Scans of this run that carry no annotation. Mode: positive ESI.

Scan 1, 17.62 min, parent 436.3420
very strong, above 50% of base peak: 391.2843
strong, 15-50%: 337.2321
medium, 4-15%: 336.2266, 418.3254, 227.1954, 120.0236, 136.0055, 297.8495, 149.8176, 428.0447, 309.6691, 265.1735, 398.7663, 225.7417, 322.0050
weak, below 4%: 116.8888, 116.8905

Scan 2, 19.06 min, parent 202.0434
very strong, above 50% of base peak: 202.0433
strong, 15-50%: 108.0444
medium, 4-15%: 146.1177, 197.9260, 173.9260, 120.0233, 184.0754
weak, below 4%: 136.0061, 164.8943, 93.9725, 129.0579, 133.8720, 108.0958, 177.9721, 198.1220, 50.0017, 80.0488, 52.9901

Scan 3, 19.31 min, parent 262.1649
very strong, above 50% of base peak: 244.1908
medium, 4-15%: 120.0238, 247.8939, 136.0053, 160.0221, 174.1659, 226.1359, 214.8333, 134.9597, 155.1810, 109.8786, 143.9759, 150.9810, 93.0808, 127.0640, 199.0190

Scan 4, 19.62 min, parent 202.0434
very strong, above 50% of base peak: 202.0433
strong, 15-50%: 108.0443
medium, 4-15%: 146.1175
weak, below 4%: 175.0323, 184.0760, 136.0054, 197.9261, 145.0498, 120.0235, 173.9263, 134.9480, 132.9433, 95.0348, 90.0825, 97.1240, 193.0987, 141.9947, 72.0293

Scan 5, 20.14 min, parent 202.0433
very strong, above 50% of base peak: 202.0433
strong, 15-50%: 108.0444
medium, 4-15%: 146.1175, 197.9264
weak, below 4%: 184.0757, 120.0231, 109.0478, 173.9258, 171.9368, 166.0236, 65.9020, 53.0801, 98.8842, 65.9655, 57.9891

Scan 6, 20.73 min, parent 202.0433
very strong, above 50% of base peak: 202.0433
strong, 15-50%: 108.0443
medium, 4-15%: 146.1177, 120.0236, 175.0321, 197.9257
weak, below 4%: 109.0475, 133.0769, 156.9944, 180.0602, 96.8948, 183.9964, 100.9617, 146.9150, 50.0132, 97.0287, 99.8807, 83.0774

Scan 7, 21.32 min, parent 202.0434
very strong, above 50% of base peak: 202.0434, 108.0444
medium, 4-15%: 146.1177, 197.9258, 184.0764
weak, below 4%: 123.1172, 173.9258, 145.0489, 147.0812, 117.8915, 88.0762, 151.9890, 96.9156, 162.0237, 64.0540, 184.0231, 99.0616, 144.8516

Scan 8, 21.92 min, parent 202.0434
very strong, above 50% of base peak: 202.0433, 108.0444
medium, 4-15%: 146.1177, 184.0760, 173.9255, 120.0237, 197.9256, 175.0319
weak, below 4%: 78.9664, 84.8658, 123.1167, 192.0555, 79.1036, 107.8814, 109.0479, 74.0028, 145.1119, 79.0672

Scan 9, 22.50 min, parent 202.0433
very strong, above 50% of base peak: 202.0433, 108.0444
medium, 4-15%: 120.0236, 146.1176, 136.0055, 197.9261, 109.0474, 175.0332
weak, below 4%: 170.8718, 154.1042, 84.9631, 110.9712, 168.0813, 174.0149, 59.9370, 184.1297, 55.9391, 140.1290

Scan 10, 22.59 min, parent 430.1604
very strong, above 50% of base peak: 320.9192, 385.1031, 318.9221
strong, 15-50%: 208.9532, 385.2073, 342.0182, 331.7963, 368.0765, 210.9503
medium, 4-15%: 120.0232, 341.0160, 362.7560, 319.9250, 360.0287, 344.0550, 413.0766, 230.1254, 424.6991

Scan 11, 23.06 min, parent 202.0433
very strong, above 50% of base peak: 202.0434, 108.0444
strong, 15-50%: 146.1176
medium, 4-15%: 197.9259, 120.0236, 109.0474, 195.9649
weak, below 4%: 175.1421, 86.0292, 119.8795, 136.0058, 100.9580, 123.0004, 57.9153, 158.1547, 158.1530, 54.0790

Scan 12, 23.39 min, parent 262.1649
very strong, above 50% of base peak: 120.0237, 219.0918, 247.8943, 218.9282
strong, 15-50%: 227.9102, 71.8939, 102.9767, 113.8567, 66.9821, 70.9913, 76.0252, 83.9380, 122.0526

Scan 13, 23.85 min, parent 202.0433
very strong, above 50% of base peak: 202.0433, 108.0443
strong, 15-50%: 146.1173
medium, 4-15%: 120.0235, 109.0478, 197.9255, 136.0053, 151.1938
weak, below 4%: 184.0759, 158.1445, 75.9366, 115.9299, 77.8742, 120.0127, 129.1119, 67.9354, 79.0030, 125.9177

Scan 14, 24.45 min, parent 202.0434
very strong, above 50% of base peak: 202.0433, 108.0443
strong, 15-50%: 146.1174
medium, 4-15%: 120.0236, 184.0757, 136.0052, 197.9254
weak, below 4%: 173.9243, 127.1439, 107.9998, 174.1915, 175.0037, 142.1852, 62.0711, 194.2052, 69.9817

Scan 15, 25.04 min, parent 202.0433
very strong, above 50% of base peak: 202.0434, 108.0444
medium, 4-15%: 146.1174, 184.0764, 109.0477, 123.1169, 68.0895, 150.8634, 84.0491, 173.9262, 73.9844, 165.0007, 78.9467, 95.0660, 62.9470

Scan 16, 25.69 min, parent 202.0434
very strong, above 50% of base peak: 202.0434, 108.0444
strong, 15-50%: 146.1177
medium, 4-15%: 197.9258, 120.0234, 173.9260, 184.1695, 184.0761, 154.8864, 64.9373, 61.9896, 164.0541, 69.0301, 100.0387, 73.9775
weak, below 4%: 77.0879, 61.0168, 80.0226

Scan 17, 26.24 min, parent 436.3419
very strong, above 50% of base peak: 391.2844
strong, 15-50%: 337.2309, 337.9723
medium, 4-15%: 120.0234, 226.1906, 324.9141, 227.1940, 418.3254, 336.2269, 323.7599, 224.8157, 209.1636, 391.2033, 145.0992, 280.8268, 209.8392, 197.7935, 247.8013

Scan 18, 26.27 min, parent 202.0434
very strong, above 50% of base peak: 202.0434, 108.0444
strong, 15-50%: 146.1177
medium, 4-15%: 173.9254, 197.9254, 150.8174, 146.1111, 194.0477, 88.9581
weak, below 4%: 72.9212, 56.8955

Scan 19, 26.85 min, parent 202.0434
very strong, above 50% of base peak: 202.0434, 108.0444
strong, 15-50%: 146.1176
medium, 4-15%: 120.0235, 164.2016, 68.9883, 142.1495, 54.9918, 91.9379, 85.9681, 97.1111, 116.0317, 123.9859, 95.8797, 140.1830, 126.1116, 65.9295

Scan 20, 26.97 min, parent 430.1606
very strong, above 50% of base peak: 385.1032, 320.9192
strong, 15-50%: 318.9223, 208.9536
medium, 4-15%: 413.0767, 331.7963, 342.0185, 385.2069, 319.9247, 309.7561, 193.8395, 169.8858, 133.0706, 125.9577, 367.2031, 149.8284, 322.7483, 192.8791

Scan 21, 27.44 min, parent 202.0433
very strong, above 50% of base peak: 202.0434, 108.0444
strong, 15-50%: 146.1177
medium, 4-15%: 197.9260, 120.0238, 136.0058, 140.9573, 188.8120, 178.1902, 80.9224, 163.0884, 65.0666

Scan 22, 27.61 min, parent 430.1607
very strong, above 50% of base peak: 385.1031, 320.9194
strong, 15-50%: 318.9222
medium, 4-15%: 208.9531, 120.0236, 385.2066, 368.0768, 210.9509, 319.9262, 331.7958, 342.0187, 384.7657, 220.0121, 233.9484, 345.9278, 362.9185, 250.1040
weak, below 4%: 208.8978

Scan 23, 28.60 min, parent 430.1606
very strong, above 50% of base peak: 385.1029, 320.9193
strong, 15-50%: 318.9221, 413.0766, 208.9533
medium, 4-15%: 342.0188, 120.0235, 210.9500, 368.0753, 347.8513, 331.7952, 384.7661, 319.9267, 384.9130
weak, below 4%: 136.0045, 360.0530, 422.7554, 144.0523

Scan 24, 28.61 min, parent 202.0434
very strong, above 50% of base peak: 108.0444, 202.0433
strong, 15-50%: 146.1177
medium, 4-15%: 120.0237, 109.0477, 197.9260, 184.0758, 145.0493
weak, below 4%: 183.0585, 133.8798, 196.8620, 91.8892, 122.0182, 55.9515, 60.0820, 141.9961

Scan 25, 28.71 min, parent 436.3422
very strong, above 50% of base peak: 391.2844
strong, 15-50%: 337.2316, 336.2280, 418.3254, 226.1914
medium, 4-15%: 344.1551, 322.9155, 227.1946, 324.9131, 337.9727, 362.1678, 210.1679, 252.1524, 210.9499, 375.8357, 318.9475, 381.0481, 290.8564

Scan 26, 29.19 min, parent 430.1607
very strong, above 50% of base peak: 385.1030
strong, 15-50%: 320.9191, 318.9224, 413.0767
medium, 4-15%: 342.0169, 208.9532, 385.2074, 368.0753, 331.7966, 120.0236, 341.0161
weak, below 4%: 210.9505, 347.8472, 159.9603, 119.1148, 107.9785, 359.3934, 246.2963

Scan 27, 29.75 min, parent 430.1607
very strong, above 50% of base peak: 385.1029
strong, 15-50%: 320.9194, 318.9223
medium, 4-15%: 413.0760, 342.0186, 385.2059, 368.0751, 208.9537, 331.7963, 120.0236
weak, below 4%: 184.0182, 223.8101, 315.1670, 141.9190, 342.9130, 168.0761, 252.8833, 133.0472

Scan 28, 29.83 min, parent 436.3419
very strong, above 50% of base peak: 391.2843, 337.2313
strong, 15-50%: 418.3260, 336.2278, 226.1914
medium, 4-15%: 227.1950, 210.1685, 344.1569, 120.0237, 417.3186, 324.9138, 210.1479, 391.1994, 178.1524, 335.2464, 322.9150, 299.0131
weak, below 4%: 149.9089

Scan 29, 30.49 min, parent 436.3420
very strong, above 50% of base peak: 337.2315, 391.2845, 418.3256
strong, 15-50%: 336.2281, 226.1912, 227.1950, 210.1497, 322.9161
medium, 4-15%: 324.9111, 210.1678, 337.9714, 211.1522, 120.0238, 348.9948, 209.1650, 117.9947, 200.8061, 248.9341

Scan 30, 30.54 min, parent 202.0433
very strong, above 50% of base peak: 202.0433, 108.0444
strong, 15-50%: 146.1176, 120.0234
medium, 4-15%: 136.0059, 197.9250, 109.0476, 165.9814, 98.1210, 163.8505, 72.0018, 81.8902, 80.9843, 155.9590, 159.0515, 50.0134, 133.8529, 74.9072

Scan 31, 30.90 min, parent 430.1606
very strong, above 50% of base peak: 385.1030
strong, 15-50%: 320.9194
medium, 4-15%: 318.9226, 342.0173, 368.0764, 385.2066, 413.0763, 208.9537
weak, below 4%: 360.0282, 384.7670, 331.7986, 341.0190, 319.9250, 385.2404, 120.0238, 253.9054

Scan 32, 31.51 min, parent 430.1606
very strong, above 50% of base peak: 385.1030
strong, 15-50%: 320.9190
medium, 4-15%: 368.0763, 318.9221, 413.0773, 385.2064, 385.2418, 208.9535, 342.0162
weak, below 4%: 120.0236, 331.7968, 319.9246, 360.0276

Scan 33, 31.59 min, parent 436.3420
very strong, above 50% of base peak: 391.2841, 337.2318, 336.2278
strong, 15-50%: 226.1912, 418.3251, 227.1951, 209.1651
medium, 4-15%: 324.9139, 322.9155, 417.3241, 210.1491, 210.1675, 211.1526, 120.0234, 323.9206, 361.9105, 120.1211, 418.9407

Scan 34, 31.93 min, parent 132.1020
very strong, above 50% of base peak: 88.0756
medium, 4-15%: 120.0232, 84.0182, 85.0571, 83.0162, 67.0329

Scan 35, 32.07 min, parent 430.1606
very strong, above 50% of base peak: 385.1030
strong, 15-50%: 320.9192, 318.9223
medium, 4-15%: 413.0765, 368.0770, 385.2061, 208.9527, 385.2413, 342.0186, 210.9500
weak, below 4%: 319.9276, 120.0234, 384.7648, 292.8115, 341.0174

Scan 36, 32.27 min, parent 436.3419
very strong, above 50% of base peak: 337.2317
strong, 15-50%: 336.2281, 418.3252, 226.1911, 227.1946, 391.2848, 209.1649
medium, 4-15%: 210.1486, 210.1684, 211.1521, 324.9129, 344.1544, 335.2436, 417.3238, 337.9742, 228.1587, 279.8615, 322.9190

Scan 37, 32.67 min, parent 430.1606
very strong, above 50% of base peak: 385.1031
strong, 15-50%: 413.0769
medium, 4-15%: 320.9193, 368.0766, 318.9224, 385.2071, 342.0177, 120.0239
weak, below 4%: 341.0187, 385.2411, 319.9249, 216.1227

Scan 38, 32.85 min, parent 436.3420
very strong, above 50% of base peak: 337.2315, 336.2281
strong, 15-50%: 418.3256, 226.1913, 227.1948, 391.2846, 209.1647
medium, 4-15%: 210.1490, 417.3218, 210.1681, 211.1523, 120.0237, 324.9130, 344.1559
weak, below 4%: 335.2444, 392.8393, 115.0726, 322.9140

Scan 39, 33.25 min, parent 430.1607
very strong, above 50% of base peak: 385.1030
strong, 15-50%: 385.2429, 413.0766, 320.9196
medium, 4-15%: 318.9222, 368.0763, 385.2069, 342.0175, 331.7963
weak, below 4%: 120.0235, 208.9535, 210.9520

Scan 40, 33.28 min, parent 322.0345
very strong, above 50% of base peak: 304.0240
strong, 15-50%: 322.0346
medium, 4-15%: 303.0401

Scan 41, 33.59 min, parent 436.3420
very strong, above 50% of base peak: 337.2316, 336.2282
strong, 15-50%: 226.1915, 418.3257, 227.1949, 209.1650, 391.2842
medium, 4-15%: 210.1488, 417.3224, 211.1522, 210.1688, 120.0238, 322.9164, 324.9129, 335.2434
weak, below 4%: 228.1602, 344.1550, 369.0053

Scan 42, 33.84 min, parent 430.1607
very strong, above 50% of base peak: 385.1030, 385.2433
strong, 15-50%: 413.0762, 320.9194
medium, 4-15%: 368.0766, 318.9220, 342.0173, 331.7969, 412.2804, 385.2063, 208.9530, 120.0238
weak, below 4%: 341.0192, 297.1916, 319.9278, 216.1221, 384.7657, 330.8718

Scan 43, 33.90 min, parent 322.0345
very strong, above 50% of base peak: 304.0240
strong, 15-50%: 322.0345
medium, 4-15%: 303.0400

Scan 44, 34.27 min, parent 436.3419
very strong, above 50% of base peak: 337.2316, 336.2282, 418.3256
strong, 15-50%: 226.1914, 227.1949, 209.1647
medium, 4-15%: 417.3226, 210.1487, 210.1681, 211.1518, 391.2842, 120.0235, 322.9160
weak, below 4%: 436.3369, 228.1589, 375.8392, 389.8474, 310.2583

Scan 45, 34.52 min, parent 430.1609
very strong, above 50% of base peak: 385.1028
strong, 15-50%: 413.0766, 320.9192, 385.2429
medium, 4-15%: 318.9223, 120.0237, 368.0765, 208.9530, 342.0174, 385.2074, 319.9253
weak, below 4%: 216.1231, 341.0174, 412.2780, 253.2351, 352.0813, 328.8967, 377.6974

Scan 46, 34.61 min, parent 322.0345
very strong, above 50% of base peak: 304.0240
strong, 15-50%: 322.0346
medium, 4-15%: 303.0401

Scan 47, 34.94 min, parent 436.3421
very strong, above 50% of base peak: 337.2316, 336.2281, 226.1914
strong, 15-50%: 418.3257, 227.1948, 209.1649, 417.3224, 210.1489
medium, 4-15%: 210.1682, 211.1521, 436.3357, 335.2446, 228.1596, 326.2807
weak, below 4%: 120.0236, 344.1572

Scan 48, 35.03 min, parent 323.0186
very strong, above 50% of base peak: 304.0240
strong, 15-50%: 323.0186, 305.0275
medium, 4-15%: 295.0239, 251.0339

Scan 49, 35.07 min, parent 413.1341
very strong, above 50% of base peak: 368.0764
strong, 15-50%: 395.1238
medium, 4-15%: 395.0658
weak, below 4%: 377.1126

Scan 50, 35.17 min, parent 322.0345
very strong, above 50% of base peak: 304.0240
strong, 15-50%: 322.0345
medium, 4-15%: 303.0401

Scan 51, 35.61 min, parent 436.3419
very strong, above 50% of base peak: 337.2316, 336.2281, 226.1914
strong, 15-50%: 418.3258, 417.3226, 227.1949, 209.1648, 210.1489
medium, 4-15%: 210.1681, 211.1522, 436.3360, 228.1595
weak, below 4%: 326.2804, 335.2439, 182.1537, 325.2959

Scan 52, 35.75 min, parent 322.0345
very strong, above 50% of base peak: 304.0240
strong, 15-50%: 322.0345
medium, 4-15%: 303.0400

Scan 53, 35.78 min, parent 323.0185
very strong, above 50% of base peak: 304.0240, 323.0186
strong, 15-50%: 305.0274
medium, 4-15%: 295.0237, 251.0338

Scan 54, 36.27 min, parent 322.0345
very strong, above 50% of base peak: 304.0240
strong, 15-50%: 322.0346
medium, 4-15%: 303.0402

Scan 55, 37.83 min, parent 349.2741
very strong, above 50% of base peak: 340.2592
strong, 15-50%: 340.7609, 321.0505, 276.7278
medium, 4-15%: 303.0400, 331.0713
weak, below 4%: 285.2410, 277.2296, 331.2539, 343.3067, 227.1754, 210.1489

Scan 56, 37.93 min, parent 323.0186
very strong, above 50% of base peak: 304.0240, 323.0186
strong, 15-50%: 305.0275
medium, 4-15%: 295.0237, 251.0339

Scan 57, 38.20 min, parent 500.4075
very strong, above 50% of base peak: 482.3074
strong, 15-50%: 338.2178, 455.3503, 464.2982
medium, 4-15%: 482.1091, 456.3299, 453.3349, 383.2387, 355.2436, 483.3198, 320.0160, 454.3477, 446.2857, 306.2707, 455.2976, 306.0696, 386.3219, 191.8819

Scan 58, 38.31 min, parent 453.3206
very strong, above 50% of base peak: 435.3337
medium, 4-15%: 336.2287, 209.1653, 226.1918
weak, below 4%: 417.3233, 210.1493

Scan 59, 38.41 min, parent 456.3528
very strong, above 50% of base peak: 437.3390, 456.3520
strong, 15-50%: 210.1682
medium, 4-15%: 338.2342, 209.1649, 337.2316, 211.1716, 419.3288, 227.1948, 435.3332, 226.1914
weak, below 4%: 211.1521, 336.2282, 210.1488, 228.1982

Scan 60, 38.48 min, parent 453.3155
very strong, above 50% of base peak: 435.3333
medium, 4-15%: 336.2284, 209.1651, 226.1916
weak, below 4%: 417.3229, 210.1491

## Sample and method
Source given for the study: environmental samples
Mass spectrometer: LTQ Orbitrap Velos Pro
Health: hydraulic fracturing impacted
Time: day 21
Microcosm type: biotic
Treatment: DBNPA biocide
Setting: Alex Branch stream
Material: stream water
Project: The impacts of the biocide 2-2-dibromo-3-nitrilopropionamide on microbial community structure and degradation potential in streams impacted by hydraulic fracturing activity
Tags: DBNPA, small molecule, bromine, stream water, fracking, metabolite
Repository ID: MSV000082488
